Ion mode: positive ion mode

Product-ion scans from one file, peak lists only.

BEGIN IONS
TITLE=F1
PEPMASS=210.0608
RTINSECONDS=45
210.061 999
END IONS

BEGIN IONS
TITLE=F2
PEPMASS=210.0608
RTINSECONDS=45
51.397 409
78.036 409
96.837 999
END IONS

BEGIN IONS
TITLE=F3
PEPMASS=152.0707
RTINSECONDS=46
152.071 999
END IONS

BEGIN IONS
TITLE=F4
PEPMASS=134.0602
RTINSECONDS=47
134.060 999
END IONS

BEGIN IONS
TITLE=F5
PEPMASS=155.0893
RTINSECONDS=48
152.081 711
152.087 427
152.091 150
155.089 999
END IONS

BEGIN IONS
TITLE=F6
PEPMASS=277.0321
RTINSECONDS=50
277.032 999
END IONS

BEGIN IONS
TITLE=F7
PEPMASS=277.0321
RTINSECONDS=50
50.692 319
52.890 295
74.110 395
76.041 300
76.073 379
82.673 337
96.836 589
130.467 359
277.032 999
END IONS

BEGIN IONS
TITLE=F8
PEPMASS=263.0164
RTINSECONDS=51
263.016 999
END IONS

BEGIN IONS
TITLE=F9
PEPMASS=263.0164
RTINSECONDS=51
60.018 362
66.971 384
71.898 335
263.016 999
END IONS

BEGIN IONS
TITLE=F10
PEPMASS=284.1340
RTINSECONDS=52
284.134 999
END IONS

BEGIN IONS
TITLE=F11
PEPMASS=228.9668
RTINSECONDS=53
226.971 60
228.967 999
END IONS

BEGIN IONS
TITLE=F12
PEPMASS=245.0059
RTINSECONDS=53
245.006 999
END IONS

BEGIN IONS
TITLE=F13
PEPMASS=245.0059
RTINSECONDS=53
59.075 549
72.903 956
113.035 999
153.874 551
END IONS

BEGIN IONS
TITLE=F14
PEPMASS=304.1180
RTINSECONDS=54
304.118 999
END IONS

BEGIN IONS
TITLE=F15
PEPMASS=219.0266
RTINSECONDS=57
219.027 999
END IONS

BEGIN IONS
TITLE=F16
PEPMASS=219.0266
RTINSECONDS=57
62.513 252
71.378 274
73.137 616
80.829 286
86.097 999
87.133 310
96.838 583
98.842 281
98.976 347
171.720 304
219.027 315
END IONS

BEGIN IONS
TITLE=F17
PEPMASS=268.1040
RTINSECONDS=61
268.104 999
END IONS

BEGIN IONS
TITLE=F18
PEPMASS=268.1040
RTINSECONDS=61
136.062 999
268.104 175
END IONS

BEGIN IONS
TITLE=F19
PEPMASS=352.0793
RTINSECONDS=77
352.079 999
END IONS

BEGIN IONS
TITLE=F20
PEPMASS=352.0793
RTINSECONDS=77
51.558 63
79.463 48
89.734 47
96.836 96
106.192 46
109.668 53
110.448 47
281.810 59
341.889 52
352.079 999
END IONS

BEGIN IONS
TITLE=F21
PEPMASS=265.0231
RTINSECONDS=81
263.016 77
265.023 999
END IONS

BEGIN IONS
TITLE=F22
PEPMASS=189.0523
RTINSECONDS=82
188.048 57
189.052 999
END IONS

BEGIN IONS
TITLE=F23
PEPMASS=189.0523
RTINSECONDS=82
74.091 745
126.132 554
144.179 495
189.052 999
END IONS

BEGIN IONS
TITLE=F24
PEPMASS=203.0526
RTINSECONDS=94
203.053 999
END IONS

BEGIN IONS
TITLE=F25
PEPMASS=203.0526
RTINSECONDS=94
74.093 63
86.097 247
116.858 63
203.053 999
END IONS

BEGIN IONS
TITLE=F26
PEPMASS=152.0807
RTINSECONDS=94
152.081 999
END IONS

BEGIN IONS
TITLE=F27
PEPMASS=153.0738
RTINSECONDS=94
152.071 999
153.074 88
END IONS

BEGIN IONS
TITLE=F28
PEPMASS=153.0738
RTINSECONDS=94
79.055 384
95.050 28
107.050 999
108.053 24
135.044 177
153.074 43
END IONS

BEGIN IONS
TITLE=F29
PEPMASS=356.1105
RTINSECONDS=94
356.111 999
END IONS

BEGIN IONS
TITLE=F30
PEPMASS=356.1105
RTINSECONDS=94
164.043 44
246.792 39
341.332 42
356.111 999
END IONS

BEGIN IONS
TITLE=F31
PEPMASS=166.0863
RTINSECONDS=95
166.086 999
END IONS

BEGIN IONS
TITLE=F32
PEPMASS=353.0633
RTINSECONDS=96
353.063 999
END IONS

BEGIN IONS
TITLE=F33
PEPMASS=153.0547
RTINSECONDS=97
152.048 9
152.058 7
153.055 999
END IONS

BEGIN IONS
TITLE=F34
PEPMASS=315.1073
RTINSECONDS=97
315.107 999
END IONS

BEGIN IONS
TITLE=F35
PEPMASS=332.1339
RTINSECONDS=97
332.134 999
END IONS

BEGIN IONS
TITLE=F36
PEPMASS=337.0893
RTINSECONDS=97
337.089 999
END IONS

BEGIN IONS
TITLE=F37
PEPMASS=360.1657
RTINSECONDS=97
360.166 999
END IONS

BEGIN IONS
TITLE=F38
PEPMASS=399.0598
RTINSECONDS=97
399.060 999
END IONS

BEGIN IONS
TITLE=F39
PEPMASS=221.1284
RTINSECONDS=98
219.134 15
221.128 999
END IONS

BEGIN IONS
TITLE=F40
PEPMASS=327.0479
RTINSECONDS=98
327.048 999
END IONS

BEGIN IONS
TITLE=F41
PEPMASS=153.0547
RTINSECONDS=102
148.061 5
153.055 999
END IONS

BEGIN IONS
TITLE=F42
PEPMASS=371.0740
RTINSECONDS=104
371.074 999
END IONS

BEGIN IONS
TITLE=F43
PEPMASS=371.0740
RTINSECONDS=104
62.056 30
74.106 35
80.071 32
130.144 33
371.074 999
END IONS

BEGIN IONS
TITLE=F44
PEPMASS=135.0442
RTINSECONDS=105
135.044 999
END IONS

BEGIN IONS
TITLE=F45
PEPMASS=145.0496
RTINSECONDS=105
145.050 999
END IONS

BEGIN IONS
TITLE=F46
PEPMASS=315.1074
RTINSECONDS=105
315.107 999
END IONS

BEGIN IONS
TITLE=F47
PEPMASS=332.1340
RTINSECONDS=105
332.134 999
END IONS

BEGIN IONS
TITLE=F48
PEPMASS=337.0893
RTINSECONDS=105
337.089 999
END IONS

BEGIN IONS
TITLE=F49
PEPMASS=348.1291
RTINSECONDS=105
348.129 999
END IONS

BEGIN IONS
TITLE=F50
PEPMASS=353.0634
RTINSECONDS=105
353.063 999
END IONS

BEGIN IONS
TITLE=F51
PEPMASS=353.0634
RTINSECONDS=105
151.039 245
179.034 301
222.830 94
336.038 110
353.059 999
END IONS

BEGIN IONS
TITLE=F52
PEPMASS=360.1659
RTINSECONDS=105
360.167 999
END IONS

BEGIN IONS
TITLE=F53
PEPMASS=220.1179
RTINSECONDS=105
220.118 999
END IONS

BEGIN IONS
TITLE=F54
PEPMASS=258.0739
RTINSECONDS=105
258.074 999
END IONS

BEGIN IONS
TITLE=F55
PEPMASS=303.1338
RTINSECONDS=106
303.134 999
END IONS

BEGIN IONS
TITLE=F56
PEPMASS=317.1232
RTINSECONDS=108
317.123 999
END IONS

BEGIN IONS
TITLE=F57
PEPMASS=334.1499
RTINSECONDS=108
334.150 999
END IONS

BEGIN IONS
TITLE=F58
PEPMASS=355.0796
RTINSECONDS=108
353.085 20
355.079 999
END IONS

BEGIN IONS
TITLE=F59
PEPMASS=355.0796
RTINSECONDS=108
73.047 887
91.058 999
111.044 482
129.055 529
135.044 712
139.039 545
148.137 329
163.040 486
266.960 350
277.954 342
285.011 912
337.154 363
342.195 350
END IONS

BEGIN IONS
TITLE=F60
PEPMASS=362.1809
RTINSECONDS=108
362.181 999
END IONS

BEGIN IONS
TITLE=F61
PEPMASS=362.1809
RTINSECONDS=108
224.787 644
248.189 684
326.938 999
337.056 714
END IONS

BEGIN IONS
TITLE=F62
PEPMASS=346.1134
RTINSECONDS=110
346.114 999
END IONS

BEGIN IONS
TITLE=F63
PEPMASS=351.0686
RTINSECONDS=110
351.069 999
END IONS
